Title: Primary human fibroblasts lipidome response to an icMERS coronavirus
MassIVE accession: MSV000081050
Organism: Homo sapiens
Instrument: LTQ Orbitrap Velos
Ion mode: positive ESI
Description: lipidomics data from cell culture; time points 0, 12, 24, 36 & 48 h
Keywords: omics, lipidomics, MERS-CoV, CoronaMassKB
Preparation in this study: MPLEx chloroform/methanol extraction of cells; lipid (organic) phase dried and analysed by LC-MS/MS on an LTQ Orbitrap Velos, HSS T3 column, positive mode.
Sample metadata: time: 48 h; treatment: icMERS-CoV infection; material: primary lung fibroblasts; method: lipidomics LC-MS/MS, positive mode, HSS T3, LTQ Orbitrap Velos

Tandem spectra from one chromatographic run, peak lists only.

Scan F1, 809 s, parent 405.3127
170.030 100
169.044 22
387.295 14
155.033 7
388.347 5
247.037 3
345.175 2
138.183 2

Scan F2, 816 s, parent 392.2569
374.308 100
308.240 26
307.230 24
306.245 7
290.209 3
289.216 3

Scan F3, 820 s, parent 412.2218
355.151 100
356.159 54
412.221 20
313.153 17
257.091 6
298.081 5
271.094 3
328.163 3

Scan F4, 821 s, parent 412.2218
356.223 100
355.200 26
369.252 16
395.391 7
313.174 6
357.338 5
394.348 4
367.306 3
352.419 2

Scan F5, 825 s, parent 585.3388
371.259 100
216.069 67
568.416 32
298.206 10
538.495 10
453.386 7
567.448 4
159.006 4
331.253 4
416.320 3
464.379 2
324.277 2
202.111 2
372.275 2

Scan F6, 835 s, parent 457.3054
399.276 100
439.289 27
123.067 23
288.113 22
372.312 18
170.067 17
397.225 14
440.268 13
449.308 7
412.086 6
286.128 6
199.089 6
383.179 5
448.401 5
355.287 5
125.044 5
367.423 5
410.286 5

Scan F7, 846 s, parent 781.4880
390.319 100
676.271 50
723.577 48
722.630 47
764.569 44
754.399 43
721.151 42
696.515 42
665.320 40
705.201 39
760.160 38
710.607 32
291.205 31
343.395 31
613.502 30
628.515 29
630.642 28
739.079 28

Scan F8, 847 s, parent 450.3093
392.262 100
432.335 26
394.169 22
433.308 18
391.275 17
393.194 12
405.204 10
365.191 8
390.233 7
387.121 7
377.243 5
291.226 5
319.382 4
438.419 4
370.269 3
414.328 3
349.175 3
389.405 2

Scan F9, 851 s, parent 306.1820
223.143 100
184.178 96
222.154 61
183.151 49
288.264 48
289.267 45
152.112 23
250.230 14
260.172 10
165.120 10
167.119 10
138.055 9
263.123 9
108.012 9
271.333 9
278.338 8
244.209 8
156.173 8

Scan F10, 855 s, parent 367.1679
349.348 100
309.128 63
331.359 20
307.305 16
340.224 11
350.408 8
251.141 7
149.125 5
137.139 5
239.285 5
207.187 4
209.253 4
195.181 4
265.182 3
293.316 3
233.159 3
332.339 3
223.212 3

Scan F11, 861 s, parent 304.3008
212.194 100
287.158 100
286.172 25
91.074 25
193.125 22
262.280 10
258.286 6
205.049 6
248.185 5
143.979 5
216.200 5
213.217 4
181.141 4
215.113 4
110.030 3
162.177 3
230.172 3
149.184 3

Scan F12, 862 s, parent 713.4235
216.076 100
499.361 80
298.225 46
581.477 42
416.331 12
500.383 6
242.108 6
159.098 5
217.047 3
582.467 3
459.325 3
538.486 3
202.026 2
166.108 2

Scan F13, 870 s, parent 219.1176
91.044 100
141.123 74
201.107 30
135.131 23
145.106 20
159.052 19
149.030 15
163.188 13
178.104 12
191.189 12
202.035 5
190.073 5
123.108 5
92.007 4
173.090 3
176.053 3
133.097 2
161.065 2

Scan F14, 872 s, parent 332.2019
314.266 100
315.272 88
219.171 30
323.343 28
297.227 26
272.221 16
290.299 11
288.289 11
146.095 11
228.264 9
219.917 9
269.228 8
149.043 8
273.057 8
268.283 8
181.172 6
247.036 6
255.236 6

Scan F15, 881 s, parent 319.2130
263.100 100
197.090 60
301.238 49
207.098 20
137.135 14
179.120 8
273.209 8
149.035 6
151.024 5
191.099 4
283.244 4
259.228 4
219.168 3
165.147 3
243.219 3
247.298 2
161.141 2
135.070 2

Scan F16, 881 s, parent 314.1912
255.890 100
105.034 71
296.295 67
91.054 44
106.037 35
128.955 24
202.922 23
210.100 21
150.062 16
273.901 14
223.108 13
287.829 13
304.243 12

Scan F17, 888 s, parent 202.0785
202.078 100
142.159 7
184.206 1

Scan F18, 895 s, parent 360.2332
342.393 100
343.313 72
315.183 44
300.257 34
181.161 33
304.234 27
234.239 22
222.207 22
224.176 21
275.035 21
301.188 20
113.107 18
325.239 18
305.106 17
293.149 17
109.115 16
83.046 15
273.282 15

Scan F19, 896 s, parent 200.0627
200.063 100
200.202 6
200.238 3
199.055 3
200.101 1
200.162 1
200.015 1
200.126 1
200.031 1
199.112 1
200.135 1
199.178 1
200.006 1
200.022 1

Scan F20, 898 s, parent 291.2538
151.022 100
273.144 24
229.165 22
132.977 19
89.013 14
274.196 5
235.093 4
255.238 3
217.164 3
207.168 3
179.094 2
249.126 2

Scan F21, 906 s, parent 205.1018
135.159 100
163.995 75
149.052 58
187.163 26
123.037 22
147.079 21
175.082 18
120.979 17
145.014 15
177.128 14
187.941 9
164.893 7
93.096 4

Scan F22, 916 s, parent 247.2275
107.009 100
229.183 37
89.045 29
149.003 16
191.209 16
177.134 12
189.218 8
135.134 7
161.192 5
165.089 5
175.137 5
123.124 4
85.118 4
147.044 3
124.167 3
230.253 2
219.219 2
201.177 2

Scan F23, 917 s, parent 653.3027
597.242 100
541.225 15
579.353 10
635.453 7
598.242 6
499.244 2

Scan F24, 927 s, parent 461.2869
443.345 100
348.346 80
444.286 44
349.331 43
401.135 27
452.439 25
321.384 19
326.878 13
374.408 12
376.120 9
339.293 9
209.142 9
329.376 9
416.431 8
438.925 8
425.307 8
347.371 8
398.241 8

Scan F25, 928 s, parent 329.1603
268.264 100
98.984 75
187.112 31
226.886 18
209.097 16
228.196 10
245.118 9
174.994 9
149.061 7
255.120 6
201.151 5
128.954 5
316.044 4
197.080 4
103.078 4
130.840 4

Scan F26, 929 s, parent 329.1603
273.051 100
269.255 35
253.045 26
311.335 23
213.141 21
217.095 15
251.007 15
187.138 11
259.244 8
312.370 7
209.150 6
157.021 6
228.211 5
245.108 4
293.336 4
320.651 4
283.194 3
271.099 3

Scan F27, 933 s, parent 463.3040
463.303 100
303.182 47
375.251 28
164.923 13
405.248 10
274.077 9
128.954 9
352.148 9
335.337 9
151.182 8
100.069 8
247.048 7
265.987 6

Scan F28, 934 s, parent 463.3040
405.260 100
454.983 92
446.200 55
445.391 27
376.314 20
370.836 9
383.331 9
291.261 7
403.193 5
417.257 4
123.049 4
250.015 4
228.143 4
139.024 4
209.126 3
427.323 3
349.199 3
261.173 3

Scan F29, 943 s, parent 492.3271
475.414 100
405.334 56
483.958 16
474.579 7
447.440 5

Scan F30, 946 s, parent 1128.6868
1111.756 100
1007.733 36
329.243 25
477.468 17
1110.655 10
485.394 5
251.094 5
311.338 4
459.345 4
457.437 4
353.334 4
903.736 4
859.626 3
1093.452 3
697.635 3
277.167 3
567.454 3
1023.377 3

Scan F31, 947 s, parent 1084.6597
1067.657 100
963.732 30
329.158 22
477.356 18
963.078 8
251.136 6
311.211 5
353.229 5
313.215 5
875.706 4
1023.625 4
979.770 4
397.366 3
265.199 3
523.457 3
697.473 3
253.246 3
355.305 3

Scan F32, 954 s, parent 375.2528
291.180 100
274.155 69
259.140 31
318.261 23
317.250 18
357.306 12
292.204 10
366.858 3
330.355 3
232.151 3
301.225 3
289.962 3
319.330 3
275.240 3
208.121 3
358.351 3
217.151 3
332.342 2

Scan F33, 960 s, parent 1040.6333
1023.624 100
919.563 33
477.334 16
329.229 10
979.669 4
251.152 4
1022.286 3
353.197 3
311.123 3
815.670 3
935.618 2
309.210 2
253.103 2
697.569 2

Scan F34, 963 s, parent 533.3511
524.807 100
515.501 98
516.411 58
489.464 42
457.768 39
477.369 37
431.356 31
413.269 30
471.680 29
473.278 29
487.464 29
285.165 26
475.407 24
421.339 23
469.984 21
361.346 20
509.000 19
488.272 17

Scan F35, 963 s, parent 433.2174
193.102 100
98.984 20
105.034 17
115.054 13

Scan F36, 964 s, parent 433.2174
415.224 100
309.130 43
105.014 29
322.890 15
320.977 12
313.136 9
416.348 8
193.062 8
373.236 7
424.784 7
293.133 6
326.660 5
397.190 5
375.358 5
414.173 4
289.170 4
318.964 4
209.050 3

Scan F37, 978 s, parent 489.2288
383.129 100
293.069 87
369.191 65
265.048 32
105.043 32
229.012 29
118.956 25
377.356 19
471.302 16
209.104 16
247.038 14
233.095 12
472.468 12
207.116 12
203.087 9
231.139 8
429.388 7
156.972 6

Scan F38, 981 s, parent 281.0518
263.237 100
245.272 27
235.213 13
211.171 5
155.151 4
223.266 4
169.215 4
96.969 4
239.295 4
207.097 3
193.190 3
205.220 3
197.183 3
165.088 3
95.112 3
139.151 2
237.252 2
225.157 2

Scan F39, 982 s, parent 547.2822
531.424 100
530.316 28
487.312 24
505.395 11
461.311 4
489.313 4
490.377 3
495.336 3
488.239 3
434.377 2
513.248 2
425.318 2
337.236 2
540.106 2

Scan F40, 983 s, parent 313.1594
295.166 100
217.057 75
235.173 49
91.058 17
284.352 15
285.294 11
148.962 10
207.162 10
296.081 6
281.296 6
253.113 6
257.280 4
263.211 4
271.226 4
191.170 4
205.027 4
299.337 4
183.156 4

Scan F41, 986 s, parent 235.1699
217.234 100
118.106 47
165.183 40
179.072 34
151.065 34
177.120 26
193.131 24
123.029 16
113.043 13
139.132 11
147.166 7
167.032 6
173.100 5
125.101 4
163.103 4
127.081 3
105.059 3
111.101 3

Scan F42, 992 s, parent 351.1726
333.262 100
319.262 12
295.088 10
315.334 10
205.208 8
323.256 7
188.950 5
179.210 5
191.098 5
199.012 5
207.157 4
291.194 4
237.262 4
292.150 4
197.031 4
263.148 4
239.223 3
308.137 3

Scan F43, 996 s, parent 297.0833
281.117 100
279.224 74
219.128 52
261.316 34
193.166 15
137.182 12
181.161 11
205.212 11
123.094 9
165.149 8
179.200 7
95.062 7
251.310 6
135.134 6
141.120 5
211.219 5
167.137 5
111.142 4

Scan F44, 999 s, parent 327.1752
207.108 100
169.082 88
251.110 38
309.182 34
225.233 11
205.132 10
267.222 9
249.223 6
123.097 5
291.272 5
105.078 5
310.362 5
295.301 5
183.196 4
174.974 4
221.213 4
207.897 3
181.116 3

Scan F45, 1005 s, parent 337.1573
319.356 100
301.377 15
320.345 12
209.140 12
281.132 8
328.909 7
305.240 7
279.293 6
263.278 5
237.237 5
253.309 5
215.243 4
291.296 4
225.237 4
185.111 4
109.133 4
292.367 4
233.153 4

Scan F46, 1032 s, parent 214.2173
158.079 100
197.216 84
172.092 47
143.016 21
178.186 15
71.960 11
123.016 10
141.100 10

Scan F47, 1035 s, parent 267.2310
249.215 100
231.273 20
221.272 14
123.147 13
209.058 13
193.128 9
211.160 9
250.133 9
155.064 8
179.156 8
169.165 8
153.118 7
95.068 7
235.247 7
109.071 7
207.265 7
177.045 5
151.153 5

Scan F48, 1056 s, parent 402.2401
283.256 100
318.229 85
385.219 83
384.358 68
317.295 29
357.411 25
339.320 23
383.198 16
343.347 15
360.292 13
393.442 13
221.157 12
370.389 11
323.347 10
209.095 10
359.379 10
163.164 9
285.232 9

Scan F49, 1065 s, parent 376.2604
293.209 100
332.338 78
359.347 56
311.333 29
313.100 28
348.344 28
303.053 28
331.410 26
341.206 26
334.278 23
302.211 22
335.366 20
265.131 20
304.197 20
299.218 18
319.361 18
272.300 17
340.146 17

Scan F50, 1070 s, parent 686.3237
669.439 100
621.364 16
431.170 16
429.153 15
641.161 13
668.489 13
601.454 12
677.512 12
535.355 10
430.106 9
623.509 9
613.466 8
393.815 7
177.080 6
630.691 6
267.188 6
221.138 6
667.554 5

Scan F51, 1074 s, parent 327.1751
309.249 100
250.971 91
271.208 34
249.227 31
183.080 28
105.072 27
221.135 26
209.127 24
223.209 24
267.248 19
233.103 15
207.070 10
299.231 9
310.215 9
295.286 9
243.088 8
231.125 8
281.351 7

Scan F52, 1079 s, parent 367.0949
349.346 100
309.064 94
340.063 33
241.101 23
331.337 13
307.259 10
348.424 10
350.319 9
267.185 9
321.255 8
140.111 8
339.240 8
311.250 7
183.121 6
358.342 6
151.125 6
191.123 5
245.220 5

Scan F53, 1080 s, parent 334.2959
130.987 100
113.021 50
317.335 36
246.294 20
83.098 17
306.316 15
136.020 12
194.222 12
212.212 11
250.257 11
260.185 10
249.227 9
222.120 8
291.161 8
112.065 8
257.250 7
218.237 7
254.303 7

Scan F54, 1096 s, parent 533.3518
515.603 100
473.351 62
524.810 60
522.385 34
475.223 26
477.269 18
516.470 18
457.463 15
511.025 13
189.105 13
371.126 13
364.294 12
452.917 10
391.418 9
514.901 9
153.030 8
505.493 7
334.085 7

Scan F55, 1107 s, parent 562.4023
545.573 100
544.513 88
562.403 44
554.036 28
517.390 28
550.208 28
499.506 27
436.322 24
551.845 23
502.474 23
450.420 18
362.827 16
365.338 15
471.377 14
504.668 14
414.278 14
445.224 14
255.131 13

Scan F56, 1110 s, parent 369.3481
351.414 100
309.329 33
106.051 21
308.374 19
311.268 13
327.231 13
247.211 12
243.186 12
337.138 12
352.310 12
291.202 10
193.164 9
197.147 9
107.059 9
287.295 8
307.351 8
325.296 8
354.382 8

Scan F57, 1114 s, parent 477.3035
365.179 100
364.176 60
102.128 30
308.113 29
309.116 29
307.110 12
363.174 11
421.241 9
252.049 6
253.053 4
420.232 4
308.056 3
251.046 3
290.035 3
102.919 3
159.906 3
106.935 3
227.883 3

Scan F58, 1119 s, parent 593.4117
535.443 100
575.388 60
534.420 40
509.253 33
403.450 26
531.122 26
549.421 26
426.028 23
576.398 23
508.184 21
566.224 21
314.906 20
311.281 19
537.280 18
581.785 15
384.783 15
505.560 15
452.765 13

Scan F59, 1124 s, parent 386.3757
328.322 100
283.263 53
386.373 23
340.138 19
383.929 16
206.822 15
338.149 15
360.781 15
377.828 13

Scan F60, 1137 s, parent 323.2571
305.267 100
287.350 15
245.235 11
265.171 10
151.079 10
277.345 9
267.212 9
268.194 8
249.251 8
295.313 8
165.075 7
225.234 7
239.164 7
306.186 7
97.054 6
262.943 6
197.198 5
179.173 5

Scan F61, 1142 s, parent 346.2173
207.185 100
311.168 76
233.197 8
329.343 8
286.229 8
301.264 7
235.193 6
302.160 6
300.240 6
223.268 5
206.213 4
202.184 4
258.776 4
285.263 3
303.869 3
244.193 3
247.134 3
268.314 2

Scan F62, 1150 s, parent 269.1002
251.270 100
233.160 86
123.123 18
149.156 16
163.084 9
213.141 7
165.062 6
137.048 6
211.221 6
227.133 6
193.159 6
177.186 5
167.150 5
127.122 4
185.052 4
205.244 4
157.070 4
191.223 4

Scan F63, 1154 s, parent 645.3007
465.390 100
628.506 28
627.570 12
287.041 11
605.894 7
542.304 7
637.206 7
560.435 6
587.529 4
629.117 4
335.203 3
585.597 3
460.509 3
385.365 3
602.542 3
257.201 2
406.414 2
550.556 2

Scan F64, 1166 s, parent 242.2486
224.176 100
206.177 58
225.201 42
124.997 14
196.085 14
143.038 12
155.009 12
180.986 12
186.000 8
147.070 7
133.038 6
141.980 5
185.064 4
200.225 4
182.961 4
69.048 3

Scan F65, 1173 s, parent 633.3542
597.462 100
419.370 50
216.062 31
615.388 7
383.376 7
567.387 6
298.345 3
598.543 3
159.006 3
570.480 2
548.303 2
379.431 2
573.428 2
575.397 2
501.481 2
242.201 2
445.426 2

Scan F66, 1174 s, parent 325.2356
325.236 100
307.264 3
171.149 3
105.070 2
114.092 2
265.990 2
268.172 2
105.034 2
109.101 2
95.085 2
154.123 2
137.134 1
123.118 1
212.106 1
225.220 1
121.102 1
205.102 1
222.062 1

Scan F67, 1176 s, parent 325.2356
307.300 100
289.340 14
265.193 12
308.257 10
171.220 9
268.323 9
181.160 6
165.209 6
113.058 5
267.273 5
282.087 5
205.169 4
283.301 4
123.114 4
209.175 4
193.185 4
137.138 4
223.277 4

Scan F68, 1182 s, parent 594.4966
577.499 100
289.211 27
145.057 19
433.398 14
184.029 11
505.546 8
361.384 7
576.261 7
534.534 6
535.482 5
217.185 5
559.552 3
539.364 3
465.899 2
585.285 2
510.321 2

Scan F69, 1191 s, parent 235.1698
217.203 100
118.159 96
165.068 75
179.233 29
109.080 24
97.115 23
189.150 22
193.120 21
207.199 20
137.112 17
113.069 17
148.991 17
132.051 12
83.075 11
138.036 8
111.095 8
179.855 7
218.183 7

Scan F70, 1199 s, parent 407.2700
389.397 100
347.325 44
239.237 23
257.263 19
133.060 18
361.341 11
371.400 10
285.240 10
301.366 9
305.223 7
362.425 7
177.183 5
365.447 5
149.036 5
163.154 5
252.268 5
195.250 5
372.179 5

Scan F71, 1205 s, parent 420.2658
402.298 100
403.346 76
361.322 23
388.413 22
411.957 15
357.318 14
376.395 12
265.237 12
308.277 12
385.382 10
205.142 10
153.066 9
375.462 9
309.292 8
294.275 7
264.124 7
409.390 7
363.803 7

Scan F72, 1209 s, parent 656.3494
639.392 100
638.479 25
421.170 8
596.558 6
184.193 6
237.235 6
597.511 5
598.633 5
541.546 5
536.473 5
621.530 5
571.202 4
545.512 4
471.136 4
566.751 4
487.421 4
371.331 3
572.469 3

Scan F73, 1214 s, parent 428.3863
98.984 100
208.953 36
309.279 36
341.019 27
359.028 20
274.874 17
271.246 14
169.868 13
289.149 13
172.972 11

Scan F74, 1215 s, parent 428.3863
383.435 100
340.961 96
411.302 89
318.937 54
410.259 44
309.303 31
359.026 22
270.229 21
269.212 20
371.231 18
368.193 18
287.192 16
311.314 15
353.881 14
288.222 14
325.332 12
384.388 12
208.998 11
